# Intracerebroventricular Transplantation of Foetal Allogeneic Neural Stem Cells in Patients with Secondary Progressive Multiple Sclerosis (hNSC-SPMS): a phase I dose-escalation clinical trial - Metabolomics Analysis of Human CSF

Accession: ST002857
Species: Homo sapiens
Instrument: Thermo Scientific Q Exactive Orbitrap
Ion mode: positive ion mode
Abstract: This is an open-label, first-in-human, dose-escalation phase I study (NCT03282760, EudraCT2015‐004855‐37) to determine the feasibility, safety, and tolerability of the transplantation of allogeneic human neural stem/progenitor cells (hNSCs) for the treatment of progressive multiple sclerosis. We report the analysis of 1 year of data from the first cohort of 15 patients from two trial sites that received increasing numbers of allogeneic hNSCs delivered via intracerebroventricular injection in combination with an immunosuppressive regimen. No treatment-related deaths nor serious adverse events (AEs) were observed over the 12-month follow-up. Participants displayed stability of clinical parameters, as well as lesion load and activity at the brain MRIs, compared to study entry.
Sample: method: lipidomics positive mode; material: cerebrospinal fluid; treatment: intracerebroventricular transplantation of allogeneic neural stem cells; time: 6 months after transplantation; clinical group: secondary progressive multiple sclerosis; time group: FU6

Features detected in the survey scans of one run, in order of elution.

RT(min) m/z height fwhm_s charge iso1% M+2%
1.80 637.3038 1.4e6 4 1 37 -
1.80 353.2660 1.3e6 5 - - -
1.80 313.2731 7.6e5 6 1 22 -
1.80 331.2834 5.1e5 5 - - -
1.80 413.2747 3.3e5 5 - - -
1.82 371.1007 2.5e8 10 1 36 19
1.82 554.1752 1.8e8 6 1 52 35
1.82 537.1488 4.0e7 6 1 47 31
1.82 355.0693 4.0e7 12 - - -
1.82 519.1383 1.7e7 6 1 46 30
1.82 559.1307 1.3e7 6 1 46 31
1.82 595.2015 1.2e7 6 1 49 33
1.82 315.0925 4.1e6 6 - - -
1.82 575.1044 3.3e6 7 1 46 35
1.82 375.0934 2.9e6 10 1 18 -
1.82 582.2063 2.5e6 5 1 49 31
1.82 503.1069 2.0e6 6 1 42 24
1.82 358.0654 1.5e6 11 - - -
1.82 568.1912 9.2e5 6 1 37 -
1.82 266.9982 7.8e5 13 - - -
1.82 316.0920 7.0e5 6 - - -
1.82 317.0888 5.8e5 5 - - -
1.82 125.1004 3.2e5 12 - - -
1.87 618.1005 9.6e5 5 1 54 33
1.87 405.1061 3.4e5 7 - - -
1.91 463.1299 1.2e8 9 1 43 24
1.91 297.0821 1.0e8 7 1 20 14
1.91 223.0633 8.9e7 11 1 3 11
1.91 445.1195 8.0e7 7 1 41 23
1.91 299.0614 4.1e7 7 - - -
1.91 281.0505 2.4e7 7 - - -
1.91 341.1083 2.0e7 7 1 21 13
1.91 485.1120 1.9e7 9 1 36 22
1.91 225.0426 1.6e7 11 1 2 9
1.91 209.1022 1.5e7 7 1 6 6
1.91 224.0626 1.1e7 11 1 9 7
1.91 429.0883 9.6e6 10 1 35 21
1.91 322.0773 8.4e6 7 - - -
1.91 300.0605 7.6e6 7 - - -
1.91 283.1208 7.0e6 13 - - -
1.91 149.0447 7.0e6 7 1 4 7
1.91 167.0553 6.8e6 7 1 4 6
1.91 301.0580 5.7e6 7 - - -
1.91 191.0916 5.6e6 7 1 7 6
1.91 227.0218 5.2e6 11 1 2 9
1.91 248.0586 4.4e6 9 - - -
1.91 282.0496 4.4e6 7 1 7 8
1.91 190.0712 3.9e6 6 1 5 8
1.91 501.0859 3.7e6 9 1 39 30
1.91 211.0814 3.6e6 7 1 5 6
1.91 241.0739 3.5e6 12 - - -
1.91 251.1490 3.2e6 9 1 10 6
1.91 207.0319 3.1e6 9 1 4 11
1.91 283.0472 3.1e6 7 - - -
1.91 521.1831 2.8e6 7 1 39 23
1.91 229.0012 2.6e6 11 - - -
1.91 250.0378 2.5e6 12 - - -
1.91 283.0302 2.5e6 7 - - -
1.91 264.0899 2.4e6 13 - - -
1.91 508.1884 2.3e6 7 1 38 23
1.91 226.0419 2.3e6 11 - - -
1.91 467.1239 2.2e6 9 1 27 -
1.91 151.0240 2.1e6 7 - - -
1.91 169.0345 1.9e6 6 - - -
1.91 338.1085 1.8e6 9 1 22 14
1.91 323.0765 1.7e6 6 - - -
1.91 287.0794 1.6e6 11 - - -
1.91 210.1017 1.5e6 7 1 7 -
1.91 192.0504 1.5e6 6 1 4 -
1.91 449.1140 1.5e6 7 1 32 -
1.91 252.0171 1.4e6 11 - - -
1.91 324.0738 1.2e6 7 1 29 -
1.91 269.0688 1.1e6 11 - - -
1.91 357.1396 1.1e6 7 1 24 -
1.91 289.0586 9.1e5 11 - - -
1.91 462.1463 8.9e5 9 - - -
1.91 193.0709 8.6e5 7 - - -
1.91 359.1191 8.2e5 10 - - -
1.91 302.0570 7.5e5 6 - - -
1.91 271.0481 7.1e5 9 - - -
1.91 150.0443 6.5e5 7 - - -
1.91 285.0093 6.4e5 11 - - -
1.91 228.0209 6.2e5 11 1 12 -
1.91 249.0573 6.1e5 7 - - -
1.91 192.0911 5.4e5 7 - - -
1.91 179.8773 5.2e5 7 - - -
1.91 489.1060 4.8e5 9 1 27 -
1.91 242.0726 4.4e5 11 - - -
1.91 250.0553 4.2e5 11 - - -
1.91 230.0005 4.2e5 6 - - -
1.91 174.0400 4.1e5 6 - - -
1.91 266.0691 4.0e5 12 - - -
1.91 165.0508 3.9e5 28 - - -
1.91 267.0343 3.9e5 10 - - -
1.91 284.0288 3.7e5 7 - - -
1.91 213.0607 3.5e5 7 - - -
1.91 243.0708 3.2e5 11 - - -
1.91 133.0133 3.1e5 10 - - -
1.93 494.1721 7.1e6 6 1 39 25
1.93 477.1459 2.6e6 4 1 37 24
1.93 237.0789 1.7e6 10 - - -
1.93 285.1173 7.5e5 13 1 17 -
1.93 268.9780 5.6e5 13 - - -
1.93 499.1277 4.6e5 5 1 43 -
1.93 343.0892 4.3e5 9 - - -
1.93 208.0311 3.7e5 11 - - -
1.93 212.0806 3.0e5 7 - - -
1.95 540.1233 6.3e5 7 1 54 26
1.97 489.1451 6.9e5 11 1 48 27
1.97 341.0165 6.1e5 11 - - -
1.97 373.0793 4.9e5 7 - - -
1.97 704.1891 3.9e5 5 1 65 60
1.99 480.1566 3.9e7 10 1 41 26
1.99 505.1769 5.9e6 5 1 42 -
1.99 415.0361 2.8e6 5 1 31 22
1.99 431.0677 1.1e6 7 1 35 22
1.99 507.0949 1.0e6 6 1 37 -
1.99 359.0283 8.8e5 9 - - -
1.99 545.1203 6.1e5 6 - - -
1.99 524.1859 3.9e5 9 - - -
1.99 433.1375 3.8e5 6 1 44 -
1.99 546.1216 3.6e5 5 - - -
1.99 391.0903 3.6e5 5 - - -
1.99 475.0936 3.3e5 6 - - -
2.01 403.1269 1.4e6 5 1 32 17
2.01 425.1092 4.0e5 5 1 24 -
2.01 420.1530 3.4e5 9 - - -
2.01 449.0793 3.3e5 13 1 34 28
2.01 589.3269 3.3e5 6 1 37 -
2.03 690.1398 1.0e6 6 1 65 51
2.05 628.1938 1.4e8 6 1 57 43
2.05 669.2200 1.6e7 6 1 58 36
2.05 633.1490 5.7e6 5 1 54 38
2.05 611.1674 5.0e6 5 1 63 43
2.05 593.1569 3.7e6 5 1 50 35
2.05 649.1228 1.8e6 4 1 54 40
2.05 656.2251 1.2e6 5 1 57 47
2.05 577.1257 4.9e5 4 1 51 31
2.05 642.2088 4.7e5 5 1 57 -
2.09 558.1349 1.2e6 7 - - -
2.13 654.3306 2.1e6 6 1 38 -
2.13 637.3041 1.7e6 6 1 37 6
2.13 149.0228 5.8e5 5 - - -
2.13 695.3569 5.8e5 5 1 32 35
2.15 568.1908 1.0e7 6 1 50 29
2.15 614.1425 7.2e5 10 1 59 34
2.15 572.1843 4.1e5 5 - - -
2.15 609.2171 3.8e5 5 1 29 -
2.17 371.1008 2.6e8 7 1 36 19
2.17 554.1754 2.2e8 7 1 51 35
2.17 537.1490 4.6e7 7 1 47 31
2.17 519.1384 2.2e7 7 1 47 30
2.17 595.2016 1.3e7 10 1 54 35
2.17 559.1309 1.2e7 11 1 47 35
2.17 356.0693 1.1e7 7 - - -
2.17 357.0658 6.5e6 7 - - -
2.17 415.1268 6.0e6 12 1 28 18
2.17 315.0926 4.8e6 7 - - -
2.17 575.1045 3.2e6 9 1 52 41
2.17 375.0933 2.9e6 7 1 20 -
2.17 582.2065 2.6e6 10 1 45 31
2.17 503.1071 2.4e6 7 1 41 28
2.17 316.0920 9.3e5 9 - - -
2.17 317.0891 7.3e5 6 - - -
2.17 147.0656 6.6e5 9 - - -
2.17 341.0525 5.3e5 7 - - -
2.17 581.1136 4.1e5 11 1 33 26
2.17 359.0622 3.7e5 9 - - -
2.19 630.1725 5.0e6 5 1 52 38
2.19 353.2660 2.2e6 6 1 25 -
2.19 523.0969 1.3e6 11 1 41 26
2.19 313.2731 1.0e6 7 1 22 -
2.19 583.1537 5.1e5 6 1 42 -
2.19 579.1028 4.0e5 9 1 36 -
2.21 635.1271 1.0e6 6 1 60 -
2.21 618.1007 9.2e5 5 1 52 41
2.21 331.2835 5.3e5 7 - - -
2.23 702.2124 3.0e7 5 1 65 47
2.23 667.1760 4.2e5 5 1 58 -
2.25 743.2389 5.7e6 5 1 69 49
2.25 707.1677 9.2e5 5 1 69 -
2.25 723.1421 3.3e5 5 - - -
2.27 446.1200 1.3e7 11 - - -
2.27 494.1723 9.7e6 6 1 41 25
2.27 477.1459 4.0e6 6 1 42 21
2.27 237.0789 2.1e6 6 - - -
2.27 499.1279 8.3e5 6 1 39 26
2.27 373.0806 4.4e5 9 1 33 -
2.27 535.1992 3.4e5 5 - - -
2.27 505.0858 3.3e5 32 - - -
2.29 338.3413 1.7e6 7 1 26 -
2.29 540.1236 9.7e5 10 1 50 29
2.34 480.1567 3.9e7 6 1 43 26
2.34 463.1300 3.8e7 6 1 43 25
2.34 505.1769 1.0e7 6 1 44 24
2.34 429.0883 7.0e6 11 1 36 21
2.34 485.1120 6.6e6 6 1 39 24
2.34 415.0361 3.7e6 6 1 32 21
2.34 523.1877 1.8e6 6 1 42 26
2.34 690.1395 1.7e6 11 1 57 43
2.34 359.0280 1.1e6 9 - - -
2.34 501.0858 1.1e6 5 1 37 26
2.34 547.2239 1.1e6 6 1 38 22
2.34 507.0944 1.1e6 5 1 37 29
2.34 489.1458 1.0e6 10 1 38 20
2.34 447.0992 9.8e5 7 1 33 23
2.34 484.1505 8.4e5 6 - - -
2.34 486.1457 7.7e5 6 1 38 25
2.34 467.1247 7.6e5 6 1 25 -
2.34 433.1374 6.3e5 9 1 36 24
2.34 475.0941 6.0e5 6 1 35 24
2.34 545.1202 5.9e5 6 1 55 47
2.34 341.0165 5.4e5 11 1 28 16
2.34 487.1666 5.4e5 6 1 39 18
2.34 391.0902 4.8e5 6 1 26 18
2.34 401.0752 3.3e5 10 1 27 -
2.34 605.1776 3.2e5 6 1 59 58
2.34 326.9641 3.0e5 7 - - -
2.34 947.2349 3.0e5 4 1 80 63
2.36 642.2091 2.2e6 6 1 56 37
2.38 628.1939 1.8e8 6 1 58 43
2.38 669.2200 1.9e7 7 1 58 41
2.38 633.1489 7.7e6 6 1 55 39
2.38 611.1675 7.4e6 6 1 51 36
2.38 593.1571 4.7e6 6 1 55 37
2.38 241.0738 2.8e6 6 - - -
2.38 649.1229 2.0e6 6 1 56 46
2.38 656.2250 1.4e6 7 1 59 37
2.38 577.1254 5.7e5 6 1 43 40
2.38 242.0726 3.7e5 6 - - -
2.38 655.1315 3.0e5 6 1 50 43
2.38 243.0708 2.9e5 6 - - -
2.40 776.2309 4.2e6 6 1 70 53
2.40 817.2571 1.4e6 6 1 83 57
2.42 284.2944 7.0e5 13 1 19 -
2.48 614.1424 1.2e6 9 1 54 35
2.50 568.1910 1.4e7 6 1 51 32
2.50 520.1390 1.8e6 8 - - -
2.50 609.2177 1.6e6 6 1 53 33
2.50 521.1357 1.2e6 8 - - -
2.50 573.1462 4.7e5 6 1 46 27
2.50 551.1647 3.2e5 6 1 43 38
2.52 630.1729 7.6e6 6 1 58 42
2.52 635.1281 1.5e6 6 1 57 40
2.52 595.1359 1.4e6 8 1 49 36
2.52 523.0970 9.8e5 6 1 46 30
2.52 449.3369 6.9e5 14 1 25 -
2.52 583.1542 6.7e5 6 1 51 36
2.52 671.1986 6.3e5 5 1 57 39
2.52 716.2277 5.2e5 6 1 68 45
2.52 655.1934 4.5e5 6 1 55 38
2.52 613.1458 3.7e5 6 - - -
2.52 475.0030 3.1e5 6 1 41 22
2.52 563.0740 3.0e5 6 1 48 32
2.52 579.1049 3.0e5 8 - - -
2.54 702.2124 3.9e7 6 1 65 51
2.54 391.2837 6.9e6 10 1 27 3
2.54 413.2657 1.5e6 13 1 28 4
2.54 149.0232 1.5e6 10 1 8 -
2.54 707.1673 1.5e6 6 1 65 47
2.54 279.1588 1.0e6 10 1 18 -
2.54 209.0807 7.7e5 10 1 14 -
2.54 191.0701 7.2e5 10 1 12 -
2.54 667.1755 6.6e5 6 - - -
2.54 723.1415 5.1e5 6 1 61 46
2.54 668.1761 4.9e5 6 1 62 23
2.54 478.3886 4.6e5 9 1 28 -
2.54 167.0337 4.1e5 10 - - -
2.54 685.1859 3.6e5 6 1 64 54
2.56 743.2386 1.1e7 6 1 66 51
2.56 690.1390 1.3e6 6 1 67 47
2.56 371.3152 5.6e5 9 1 23 -
2.56 730.2438 3.7e5 6 1 73 51
2.63 688.1599 3.3e5 8 1 63 -
2.65 631.1936 3.6e5 26 - - -
2.67 642.2098 3.3e6 6 1 58 39
2.67 338.3415 2.7e6 9 1 24 3
2.67 683.2363 9.3e5 5 1 63 41
2.69 776.2315 5.7e6 5 1 74 60
2.69 817.2578 3.9e6 6 1 75 60
2.78 762.1796 7.5e5 12 1 67 53
2.80 716.2288 5.8e5 7 1 61 52
2.80 757.2554 3.3e5 7 1 68 52
2.82 891.2771 9.8e5 7 1 82 69
2.82 850.2506 8.5e5 7 1 82 65
2.91 965.2960 4.1e5 7 1 79 73
2.91 924.2695 3.4e5 7 1 84 73
3.02 244.1393 8.5e5 80 1 13 15
3.04 263.1703 7.5e5 48 - - -
3.13 260.1170 3.1e5 69 - - -
3.15 203.1128 1.4e6 46 1 4 14
3.15 200.0595 5.7e5 59 - - -
3.15 219.0905 4.0e5 46 - - -
3.15 202.0925 3.2e5 53 - - -
3.19 663.4535 3.4e5 9 1 50 10
3.65 399.1777 3.5e5 104 1 24 -
4.00 256.2634 1.1e6 86 1 17 -
4.00 284.2947 6.8e5 89 - - -
4.00 377.2151 5.0e5 85 - - -
4.00 419.2427 3.8e5 86 - - -
4.24 209.1172 1.6e6 90 - - -
4.24 395.2258 5.6e5 87 - - -
4.43 358.2012 1.7e6 100 1 23 -
4.43 418.2586 6.5e5 96 1 25 -
4.43 466.2589 4.0e5 87 1 34 -
4.45 197.2013 8.0e5 98 - - -
4.47 376.2118 2.0e6 86 - - -
4.47 484.2694 8.1e5 85 1 32 -
4.47 183.1857 5.7e5 94 1 13 -
4.47 478.3164 5.7e5 90 1 31 6
4.47 153.1386 3.6e5 154 - - -
4.47 155.1543 3.0e5 90 1 11 -
4.52 191.1066 4.4e5 93 1 15 -
4.60 436.2693 9.1e5 86 1 27 -
4.71 394.2223 2.4e6 87 - - -
4.71 377.1959 3.6e5 86 - - -
4.78 203.1129 2.2e6 5 1 9 13
4.78 184.0820 1.6e6 7 1 3 14
4.78 263.1704 1.3e6 7 1 15 15
4.78 200.0596 1.2e6 5 1 8 -
4.78 244.1395 1.0e6 7 1 14 13
4.78 219.0905 1.0e6 5 1 14 6
4.78 260.1171 5.8e5 5 1 11 -
4.78 132.1384 5.6e5 40 1 8 -
4.78 345.1247 5.1e5 5 1 30 23
4.78 279.1481 4.1e5 7 1 12 -
4.78 361.1021 3.6e5 5 1 18 -
4.80 199.0014 1.1e6 5 1 6 38
4.80 139.9880 5.2e5 5 - - -
4.80 218.0324 4.6e5 5 - - -
4.80 199.9993 4.5e5 7 - - -
4.80 159.0190 3.8e5 5 - - -
4.80 219.0303 3.4e5 7 1 8 -
